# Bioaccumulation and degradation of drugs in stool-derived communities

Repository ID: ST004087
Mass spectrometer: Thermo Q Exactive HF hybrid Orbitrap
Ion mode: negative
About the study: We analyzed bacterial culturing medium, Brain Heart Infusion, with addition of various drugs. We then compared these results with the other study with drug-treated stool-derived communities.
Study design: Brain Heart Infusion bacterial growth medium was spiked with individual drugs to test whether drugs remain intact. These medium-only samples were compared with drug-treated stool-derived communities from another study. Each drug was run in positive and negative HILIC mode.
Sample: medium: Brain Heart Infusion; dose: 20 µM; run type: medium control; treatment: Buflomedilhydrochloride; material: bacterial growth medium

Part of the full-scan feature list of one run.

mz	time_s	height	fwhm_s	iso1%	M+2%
366.152	41	3.4e5	6	-	-
231.943	41	1.5e5	5	-	-
140.071	41	1.4e5	11	-	-
364.173	41	1.4e5	4	-	-
197.889	41	1.3e5	6	-	-
248.922	41	1.2e6	6	-	-
207.918	41	5.9e5	5	-	-
195.935	41	5.5e5	5	-	-
306.131	41	3.8e5	6	-	-
186.897	41	3.5e5	5	-	-
170.884	41	3.3e5	5	-	-
141.867	41	2.9e5	7	-	-
195.953	41	2.9e5	5	-	-
141.055	41	1.9e5	4	-	-
308.966	41	1.8e5	4	-	-
204.932	41	1.6e5	6	-	-
255.822	41	3.2e5	7	-	-
245.895	41	3.1e5	5	-	-
257.819	41	3.0e5	7	-	-
121.076	41	3.0e5	3	-	-
213.916	41	2.2e5	5	-	-
208.856	41	1.5e5	7	-	-
112.971	41	1.4e5	8	-	-
322.104	41	1.3e5	4	-	-
124.040	42	1.3e6	5	7	-
149.027	42	1.0e6	6	-	-
168.886	42	9.7e5	5	-	-
114.055	42	9.0e5	8	-	-
212.884	42	6.7e5	5	-	-
290.869	42	5.7e5	4	-	-
102.985	42	5.7e5	4	-	-
264.088	42	5.0e5	5	-	-
272.093	42	2.9e5	11	-	-
103.919	42	2.9e5	4	-	-
292.896	42	2.7e5	5	-	-
184.007	42	2.4e5	8	-	-
163.928	42	1.8e5	5	-	-
293.097	42	1.7e5	7	-	-
224.827	42	1.7e5	5	-	-
60.475	42	1.4e5	5	-	-
431.215	42	1.3e5	5	-	-
230.103	42	1.4e6	5	16	-
239.904	42	1.1e6	4	-	-
320.110	42	4.6e5	6	-	-
232.028	42	3.6e5	6	-	-
122.893	42	3.3e5	6	-	-
240.902	42	2.7e5	4	-	-
388.136	42	2.5e5	5	-	-
149.912	42	1.8e5	5	-	-
351.918	42	1.7e5	4	-	-
368.147	42	1.6e5	6	-	-
222.830	42	1.5e5	5	-	-
140.017	42	1.5e5	8	-	-
60.474	42	1.4e5	5	-	-
376.192	42	1.3e5	7	-	-
239.067	43	9.4e5	3	-	-
337.993	43	4.6e5	4	-	-
221.077	43	3.6e5	3	-	-
162.939	43	2.4e5	5	-	-
405.200	43	1.9e5	4	-	-
325.140	43	1.8e5	11	-	-
364.136	43	1.5e5	5	-	-
272.076	43	1.5e5	5	-	-
249.922	43	1.5e5	5	-	-
265.104	43	8.4e5	5	-	-
411.131	43	3.1e5	6	41	-
385.993	43	1.9e5	3	-	-
227.140	43	1.8e5	10	-	-
278.068	43	1.7e5	4	-	-
352.118	43	1.6e5	6	-	-
417.199	43	1.5e5	5	-	-
253.046	43	1.5e5	4	-	-
190.050	43	6.4e5	5	-	-
168.041	43	4.2e5	3	-	-
269.078	43	3.1e5	5	-	-
153.019	43	2.8e5	5	-	-
209.004	43	2.8e5	24	-	-
102.055	43	2.0e5	3	-	-
171.946	43	1.9e5	3	-	-
256.065	43	1.9e5	6	-	-
174.001	43	1.6e5	2	-	-
197.808	43	1.4e5	8	-	-
360.141	43	1.3e5	5	-	-
187.042	44	1.1e6	2	-	-
128.017	44	7.7e5	4	-	-
375.189	44	6.8e5	6	-	-
157.011	44	5.3e5	3	-	-
349.116	44	3.3e5	4	21	-
203.111	44	2.8e5	7	-	-
186.045	44	2.7e5	2	-	-
144.959	44	2.5e5	3	-	-
179.001	44	2.1e5	8	-	-
291.200	44	2.1e5	8	-	-
111.008	44	1.9e5	3	-	-
243.060	44	1.9e5	5	-	-
63.992	44	1.8e5	6	-	-
305.216	44	1.8e5	6	-	-
100.076	44	1.7e5	3	-	-
362.157	44	1.6e5	5	-	-
343.126	44	1.6e5	4	-	-
290.009	44	1.6e5	4	-	-
232.975	44	1.6e5	2	-	-
590.247	44	1.5e5	5	-	-
366.134	44	1.3e5	6	-	-
193.090	44	1.3e6	7	11	-
188.949	44	1.1e6	3	-	-
320.074	44	2.8e5	5	-	-
112.040	44	2.4e5	4	-	-
172.007	44	2.3e5	5	-	-
139.003	44	1.6e5	5	-	-
255.062	44	1.5e5	4	-	-
368.219	44	1.4e5	10	-	-
269.006	44	1.3e5	12	-	-
218.013	45	7.5e5	3	-	-
216.056	45	4.9e5	3	-	-
209.066	45	4.6e5	3	-	-
292.115	45	3.2e5	3	-	-
332.125	45	2.4e5	6	-	-
277.184	45	2.3e5	7	-	-
89.020	45	1.5e5	2	-	-
254.013	45	1.4e5	3	-	-
278.124	45	1.3e5	2	-	-
119.034	45	1.2e6	4	-	-
175.097	45	4.7e5	3	-	-
71.013	45	4.6e5	4	-	-
125.035	45	4.5e5	4	-	-
184.097	45	3.9e5	4	-	-
155.011	45	3.9e5	4	-	-
280.130	45	2.0e5	4	-	-
246.067	46	6.8e5	3	-	-
527.251	46	4.9e5	5	28	-
286.120	46	3.1e5	6	-	-
269.151	46	2.5e5	8	-	-
268.060	46	2.4e5	4	-	-
249.098	46	1.9e5	3	-	-
145.031	46	1.5e5	4	-	-
116.034	46	1.4e5	18	-	-
199.108	46	1.3e5	7	-	-
157.008	46	1.3e5	4	-	-
94.994	46	9.9e5	6	-	-
250.072	46	6.8e5	5	-	-
243.099	46	4.1e5	8	-	-
303.125	46	3.2e5	3	-	-
290.034	46	3.1e5	7	-	-
147.026	46	3.1e5	4	-	-
342.172	46	2.5e5	3	-	-
170.045	46	2.0e5	9	-	-
289.141	46	1.8e5	5	-	-
91.054	46	1.7e5	5	-	-
99.008	46	1.4e5	10	-	-
299.161	46	1.4e5	10	-	-
295.130	46	1.3e5	5	-	-
152.035	46	3.0e5	8	-	-
112.964	46	2.7e5	3	-	-
190.017	46	2.1e5	8	-	-
316.102	46	1.9e5	2	-	-
385.189	46	1.7e5	5	-	-
297.145	46	1.6e5	5	-	-
289.121	46	1.4e5	6	-	-
317.078	46	1.4e5	4	-	-
250.108	47	8.8e5	4	14	-
245.093	47	5.6e5	4	-	-
183.070	47	3.8e5	6	-	-
386.198	47	2.6e5	3	-	-
434.198	47	1.6e5	3	-	-
337.107	47	1.3e5	2	-	-
87.044	47	8.6e5	2	-	-
175.061	47	7.2e5	7	-	-
411.103	47	3.7e5	3	-	-
216.930	47	2.3e5	2	-	-
173.056	47	2.1e5	3	-	-
213.124	47	1.5e5	3	-	-
348.170	47	1.5e5	3	-	-
219.008	47	1.3e5	8	-	-
217.091	47	1.2e5	7	-	-
253.002	48	8.8e5	3	-	-
237.041	48	2.8e5	3	-	-
358.167	48	2.5e5	3	-	-
325.012	48	1.4e5	4	-	-
153.041	48	5.3e5	4	-	-
208.061	48	3.9e5	6	-	-
138.055	48	3.3e5	11	-	-
317.125	48	2.6e5	5	-	-
293.055	48	1.9e5	5	-	-
154.050	48	1.7e5	7	-	-
214.072	48	1.6e5	8	-	-
376.157	48	1.0e6	3	19	-
232.119	48	6.7e5	2	-	-
201.088	48	5.9e5	5	-	-
255.135	48	5.7e5	5	-	-
156.029	48	4.9e5	2	-	-
297.075	48	4.4e5	4	-	-
496.283	48	3.9e5	3	-	-
184.080	48	3.7e5	3	-	-
366.166	48	3.4e5	4	-	-
370.016	48	3.4e5	4	-	-
283.007	48	3.4e5	5	-	-
195.077	48	2.6e5	4	-	-
157.014	48	2.4e5	5	-	-
241.029	48	2.3e5	4	-	-
